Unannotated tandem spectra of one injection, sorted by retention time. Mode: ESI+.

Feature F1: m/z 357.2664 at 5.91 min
**top** 163.0754
**high** 105.0343
**low** 89.8773 103.9846 163.1167 200.0506 244.2177 266.2559 295.2925

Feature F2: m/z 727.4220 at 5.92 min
**top** 385.2666
**mid** 138.0885 196.1081 386.2704
**low** 159.1194 163.0684 206.1106 209.0754 209.1156 212.1511 381.1051 381.2723 423.2667 471.7196 483.3149 681.3533 703.4187 721.3115

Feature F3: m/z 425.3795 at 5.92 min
**top** 322.3114
**mid** 323.3165 324.3163
**low** 100.0648 105.0048 105.0341 155.0801 177.1138 209.9675 289.2324 298.1487 320.9762 351.2505 380.3218 387.2703 405.2806 423.1670 425.3776

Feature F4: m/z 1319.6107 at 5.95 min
**top** 217.1198 355.1559 1315.6440
**high** 218.1092 253.2156 261.1255 315.1854 331.2000 339.2189 343.1445 345.1671 357.1581 365.1413 390.1781 431.0938 766.5185 1314.6356 1317.6372

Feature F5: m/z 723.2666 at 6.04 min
**top** 381.1115
**mid** 382.1154 383.1095 721.4655
**low** 221.1399 225.0478 295.2340 325.1997 365.1382 379.1552 384.1093 497.1714 502.3448 550.7309 575.2644 720.4316 721.0809 721.4012

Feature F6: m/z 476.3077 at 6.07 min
**top** 191.1062
**mid** 107.0495 135.0808 173.0956 175.1302 192.1080 309.2043 310.2051 323.1638
**low** 99.0530 136.0816 161.0915 175.1084 227.2094 234.0996 333.6834 385.2224 459.2673

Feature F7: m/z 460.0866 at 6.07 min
**top** 191.1065
**high** 135.0802
**mid** 105.0339 163.0751 175.1084 192.1093 309.2063 323.1652 414.0634
**low** 91.0533 107.0469 136.0830 164.0803 173.0972 175.1341 312.1013 328.0585 404.2083

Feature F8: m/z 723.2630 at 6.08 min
**top** 381.1098
**mid** 382.1106 383.1094
**low** 147.1040 164.0777 225.2208 263.0858 365.1389 366.1349 379.1513 380.7325 384.1025 385.2632 417.7216 427.0999 549.8028 721.4403 721.4771

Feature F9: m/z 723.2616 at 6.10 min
**top** 381.1105
**high** 382.1128
**mid** 383.1094
**low** 105.0342 107.0847 198.1203 199.1487 211.1183 293.1743 311.6833 362.1275 365.1451 377.1680 384.1132 435.0451 456.2936 479.0665 589.4174

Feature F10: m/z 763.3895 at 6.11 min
**top** 421.2329
**mid** 365.1346 422.2363
**low** 146.9822 221.0541 321.1434 366.1404 423.2405

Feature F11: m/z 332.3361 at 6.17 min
**top** 332.3318
**mid** 105.0339 149.0607
**low** 106.0299 119.0828 167.0966 209.0609 231.2036 240.2722 260.2045 266.8796 294.2443 307.1617 309.0391 330.1989

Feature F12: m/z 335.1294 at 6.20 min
**top** 335.1251
**mid** 296.1687 332.3300
**low** 123.1146 149.0346 149.0564 150.0606 236.1665 241.0000 242.2702 247.0561 249.0758 294.2169 295.1709 299.1687 311.0765 319.2771 332.1924

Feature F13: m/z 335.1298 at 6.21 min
**top** 335.1251
**mid** 332.3297
**low** 105.0331 111.0042 131.0432 161.0182 170.0727 174.9873 191.1035 231.0402 232.9328 273.1839 293.2039 295.1647 313.2119 314.1777 331.1385 333.3376

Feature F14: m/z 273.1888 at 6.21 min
**top** 225.1282 255.1765
**high** 157.1017 167.0836 169.0985 182.1073 197.1324 198.1327 210.1039
**mid** 91.0552 107.0703 120.0806 141.0713 196.1328 207.2123 226.1358 256.1791 257.2367

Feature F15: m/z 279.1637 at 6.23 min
**top** 149.0233
**mid** 121.0283 150.0265
**low** 97.0606 122.0314 126.1376 135.0817 151.0297 167.0354 175.1425 205.0897 207.1648 209.0836 223.0917 239.2346 246.2289 263.2285 277.3234

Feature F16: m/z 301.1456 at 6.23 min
**top** 219.2134 240.2319 257.2526
**high** 77.9625 97.0998 103.0539 107.0908 127.0817 133.1041 143.1070 158.9261 167.1427 197.1280 222.1343 238.2148 245.2343 249.2200 258.2586

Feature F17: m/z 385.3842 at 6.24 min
**top** 324.3271
**mid** 325.3268
**low** 129.0956 138.0860 171.0986 188.0052 195.0624 233.0816 251.1636 255.0994 265.2218 268.2187 313.2122 328.2004 330.2486 342.1401 343.1485 383.1026

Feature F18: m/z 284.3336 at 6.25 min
**top** 284.3327
**mid** 193.1346
**low** 109.0648 109.1012 113.0602 139.0760 149.1366 150.0217 151.1170 155.0676 196.1719 210.0566 225.1165 243.1127 246.2256 257.1380 267.2278 277.1615

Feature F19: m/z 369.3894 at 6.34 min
**top** 324.3239
**high** 345.2112
**mid** 105.0679 128.9918 189.1738 192.1165 221.1874 227.1286 251.2425 268.2579 295.2513 309.2036 325.3307 327.3332 329.2216 346.2049 353.1832 367.1369

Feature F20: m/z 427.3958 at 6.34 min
**top** 324.3261
**mid** 325.3269
**low** 111.1175 113.1321 117.9617 123.0157 130.0076 157.0969 177.1151 239.1483 287.2375 297.6887 313.1877 317.2505 326.3365 382.2045 407.3368 408.3384

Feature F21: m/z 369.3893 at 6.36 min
**top** 324.3253
**mid** 133.0904 199.0433 231.0282 241.0891 254.1435 268.2609 299.2856 325.3258 327.2048 333.1460 334.1410 350.2484 351.1467 355.1209 366.0538 367.1106 367.1372

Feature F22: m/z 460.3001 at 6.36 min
**top** 363.3130
**mid** 364.3129 365.3201 380.3391
**low** 110.1053 121.0696 133.0873 166.0957 174.9374 177.1125 258.0729 315.1736 347.1374 369.1670 373.2783 440.3149 443.3112 455.8266

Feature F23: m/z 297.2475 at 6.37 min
**top** 183.1389
**high** 251.2369
**mid** 105.0704 141.1295 169.1579 233.2232 252.2395 275.2574 279.2342
**low** 93.0696 123.0795 131.0835 135.0909 161.1327 163.1500 184.1411 257.2530 261.2180

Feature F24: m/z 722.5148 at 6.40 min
**top** 722.5043
**mid** 443.1604 705.4819 706.4822
**low** 93.0696 121.0652 135.0724 149.0982 168.0616 231.1732 273.2135 289.1778 380.1633 396.1623 408.2271 424.1458 698.2123 719.0640

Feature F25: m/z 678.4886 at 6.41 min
**top** 365.1357 661.4495
**high** 121.0674 337.1043 365.0977 662.4595
**mid** 103.0761 116.0840 133.0870 149.0988 157.0469 166.0880 247.1991 366.1413 369.1692 423.3029 535.3150 636.3917

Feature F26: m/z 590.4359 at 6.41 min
**top** 590.4272
**mid** 247.2046 335.2495 447.2603 529.3791 573.4000 574.3990
**low** 127.0772 190.1374 291.2380 343.1557 353.0857 365.1339 367.1615 376.2611 432.2711 483.8214 530.3881

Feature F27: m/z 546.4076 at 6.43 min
**top** 529.3768
**high** 291.2303 403.2294 530.3771
**mid** 121.0689 133.0856 135.0813 177.1124 315.1761 335.2582 343.2232 404.2330 531.3766
**low** 147.9565 153.1056 233.1059 292.2351 487.2956

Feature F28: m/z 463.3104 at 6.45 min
**top** 463.3041
**low** 102.0694 119.0893 122.1044 141.0927 146.1123 152.9925 168.1133 194.0004 199.1291 215.0857 221.1460 241.0526 291.1694 303.2230 314.2405 363.3242 377.1897

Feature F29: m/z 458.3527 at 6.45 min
**top** 315.1804 441.3217
**mid** 133.0873 271.1441 291.2358 316.1847 442.3091
**low** 177.1104 209.1254 210.9191 226.1289 317.1876 326.2979 348.8882 351.1422 399.2790 420.0819 434.1915

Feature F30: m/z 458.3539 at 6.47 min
**top** 315.1802 441.3224
**mid** 133.0853 161.1370 165.0929 185.0835 209.1160 221.1371 271.1506 291.2309 316.1809 441.9772 442.3202 455.3686
**low** 121.0680 221.1172 291.1627 443.3280

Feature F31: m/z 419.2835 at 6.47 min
**top** 107.0868 127.1501 319.2010
**high** 105.0353 112.9905 121.0631 132.0969 163.0778 188.0625 315.2810 321.1292 339.2229 363.1765 401.2409 401.2758 413.3005 417.1837

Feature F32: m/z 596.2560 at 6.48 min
**top** 163.0744
**high** 105.0335 193.0883
**mid** 123.0443 129.0934 133.0853 149.0603 173.1188 185.1294 221.1185 341.0988 369.1353 399.1438 580.2347 594.3707
**low** 210.1114 283.1848 329.0006

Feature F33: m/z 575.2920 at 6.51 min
**top** 575.2838
**low** 142.9393 151.0337 177.1134 209.1900 239.0865 265.1064 271.1671 283.1132 365.2552 367.2794 383.2698 407.2833 455.3324 471.3309 472.3374 494.3083 496.4170

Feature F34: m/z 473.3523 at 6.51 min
**top** 133.0871 177.1175 191.1805
**high** 102.0673 103.0216 125.0938 145.1117 155.1070 166.0986 173.1198 188.1056 189.1189 221.1388 225.1431 250.1310 321.2428 464.3191 471.3076

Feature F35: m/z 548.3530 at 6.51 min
**top** 468.3900
**high** 451.3647
**mid** 133.1040 151.9921 283.1606 452.3627 453.3744 469.3991 473.3538 529.3687 545.3458 546.3503 546.3922
**low** 127.9887 196.0215 245.1483 265.1518 280.1097

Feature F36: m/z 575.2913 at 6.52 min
**top** 575.2830
**mid** 495.3861
**low** 163.0758 177.1108 185.0291 193.0791 211.1585 213.2350 239.0874 251.1696 283.1664 301.2801 321.1394 341.0961 455.3313 472.3217 497.3617 573.3153

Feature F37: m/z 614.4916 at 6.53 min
**top** 614.4861
**high** 597.4566
**mid** 133.0862 225.1540 337.1127 533.3424 598.4605
**low** 145.0686 177.1134 178.1203 269.1732 316.2946 341.8346 415.2588 499.3492 571.3510 599.4651 612.4598

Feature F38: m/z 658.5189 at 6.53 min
**top** 658.5109
**mid** 641.4850
**low** 108.0517 119.0903 177.1131 221.1392 265.1600 311.2270 353.1564 365.1282 371.2335 379.2478 421.3578 533.3692 561.3931 641.5651 642.4821 648.9080

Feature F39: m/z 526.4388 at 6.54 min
**top** 509.4040 526.4342
**mid** 133.0863 247.2073 271.2597 315.2868 327.2048 328.1992 403.2453 422.3563 510.4099
**low** 113.1299 148.0943 177.1109 221.1410 249.2263 261.1127 441.3208

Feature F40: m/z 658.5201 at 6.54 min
**top** 658.5107
**high** 641.4803
**mid** 177.1107 459.2787 642.4897
**low** 133.0849 191.1146 315.2915 350.2223 354.2184 365.1400 398.2386 517.3607 561.3966 562.2775 562.3973 643.4685 655.4036

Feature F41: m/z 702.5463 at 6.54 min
**top** 702.5374
**mid** 685.5060 686.5110
**low** 109.0688 213.1190 221.1404 245.0476 271.2552 283.1511 301.1388 309.1752 322.2235 343.1511 353.2238 485.3049 510.7839 527.6083 637.2821

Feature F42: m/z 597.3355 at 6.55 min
**top** 517.3699
**mid** 415.2548 518.3754 519.3751 595.3800
**low** 95.0866 96.0779 133.0850 149.0928 183.2190 191.1833 221.1375 222.1284 233.9960 358.9337 392.6680 497.4240 516.0184

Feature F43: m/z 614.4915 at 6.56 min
**top** 614.4840
**high** 597.4575
**mid** 133.0883 177.1080 415.2490 598.4640
**low** 178.1179 195.0985 220.9626 221.1402 265.1692 267.1810 269.1768 271.2657 273.9568 309.1892 315.2979 599.4689

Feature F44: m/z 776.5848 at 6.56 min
**top** 776.5760
**mid** 133.0827 760.5500
**low** 119.0546 119.0871 171.2078 177.1103 205.1155 265.1654 305.1821 309.1963 315.2385 315.2986 340.1865 459.2628 491.3636 710.3742 774.5739

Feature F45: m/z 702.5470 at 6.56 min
**top** 685.5048 686.5125
**high** 155.1022 177.1166 207.0534 239.1529 241.1327 265.1533 294.2033 315.2906 353.2142 355.2933 365.1278 561.3965 605.4210 606.4182 699.9631 700.4300

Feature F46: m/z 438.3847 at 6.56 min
**top** 421.3539
**high** 239.1494
**mid** 105.0678 133.0845 177.1162 195.1210 240.1538 422.3553 423.3496
**low** 221.1311 243.1498 247.1248 309.1088 309.1474 353.1605 387.7238 406.2693 436.3003

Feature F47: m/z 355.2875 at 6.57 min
**top** 355.2831
**low** 128.9646 153.0170 153.1326 160.9527 233.1514 295.2840 296.2256 303.1364 311.0659 318.1858 331.3036 340.3537 350.1667 353.2016 353.2690

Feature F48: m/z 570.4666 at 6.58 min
**top** 553.4297
**high** 554.4318
**mid** 133.0869 177.1117 221.1371 315.2902 371.2257
**low** 123.0795 127.1512 184.2161 227.2373 265.1646 271.2647 309.1918 372.2277 381.9670 397.2474 555.4382

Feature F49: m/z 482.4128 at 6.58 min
**top** 465.3781
**high** 133.0848 283.1769 466.3808 482.4068
**mid** 177.1119 195.1214 271.2672 467.3830
**low** 111.1174 141.1127 200.0615 210.1199 241.1049 243.1529 268.0461 284.1754 445.8012

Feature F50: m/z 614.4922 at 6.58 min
**top** 614.4838
**high** 597.4545
**mid** 598.4639
**low** 93.0677 97.1077 133.0843 173.1528 177.1147 221.1384 231.1936 239.1472 309.1965 415.2523 568.5937 586.7512 591.3351 598.5558 599.4689

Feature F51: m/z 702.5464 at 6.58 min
**top** 605.4233
**high** 606.4294
**mid** 133.0828 315.2950 459.2926 587.4085 607.4362 685.5066 686.5059
**low** 103.0418 231.1189 269.2420 309.1900 353.2165 365.1567 515.3775 621.3766 699.4450

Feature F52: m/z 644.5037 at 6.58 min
**top** 561.3988 627.4727 628.4741 629.4783
**high** 133.0857 177.1134 239.1486 257.2449 301.2747 562.4010 583.4368 641.4841
**mid** 134.0928 162.1176 169.1924 221.1375 265.1691 516.8273

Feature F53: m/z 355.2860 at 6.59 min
**top** 355.2823
**low** 113.1320 122.1044 142.9351 143.0048 145.0879 145.9200 170.9763 204.9788 237.1329 285.0982 297.2563 299.1927 314.2888 331.2961 333.1968 352.1598 353.1978

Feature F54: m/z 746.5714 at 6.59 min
**top** 649.4518 650.4541
**high** 175.0979 631.4459 729.5313 730.5263
**mid** 133.0844 145.0208 160.9476 219.1311 323.0700 365.1339 454.1557 679.3973 707.3622 729.4119 732.5403 744.1930

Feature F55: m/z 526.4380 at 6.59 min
**top** 509.4066 526.4303
**high** 327.2012 510.4093
**mid** 133.0853 134.0887 177.1133 315.2840 328.2062
**low** 183.2121 221.1405 227.2383 271.2619 283.1748 316.2897 421.3447 465.3747 511.4074

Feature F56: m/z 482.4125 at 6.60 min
**top** 465.3784
**high** 283.1751 466.3811
**mid** 133.0855 177.1117 284.1754
**low** 127.1476 155.1047 179.1131 221.1423 271.2617 272.2660 315.2905 316.2949 360.3101 447.3702 464.3256 467.3825

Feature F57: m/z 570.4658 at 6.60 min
**top** 553.4305 570.4589
**mid** 133.0848 177.1126 271.2624 371.2289 554.4311
**low** 103.0721 144.0743 227.1555 243.1716 265.1647 292.2016 316.2954 327.1966 373.2350 504.1156 555.4293

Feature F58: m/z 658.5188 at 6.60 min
**top** 641.4817
**high** 177.1132
**mid** 133.0844 147.1017 222.1375 265.1714 267.1095 304.2070 353.2178 365.1364 441.9520 459.2789 561.4062 562.3910 577.3598 613.4340 642.4830 643.4999

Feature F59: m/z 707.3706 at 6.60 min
**top** 707.3613
**mid** 365.1354 587.4138 588.4260 606.4349 703.5423 704.5408 705.4548
**low** 195.1152 247.1530 256.0775 309.1299 310.1480 378.1456 459.2737 543.3990 627.4700 686.5208

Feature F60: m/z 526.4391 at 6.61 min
**top** 509.4044
**high** 327.2006 510.4088
**mid** 133.0858 177.1117 511.4116
**low** 125.0943 127.1467 183.2113 221.1402 223.1521 239.1524 245.1377 271.2625 272.2617 315.2903 328.2024 512.4258

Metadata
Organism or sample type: Homo sapiens
MS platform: maXis
Material: skin swab
Study: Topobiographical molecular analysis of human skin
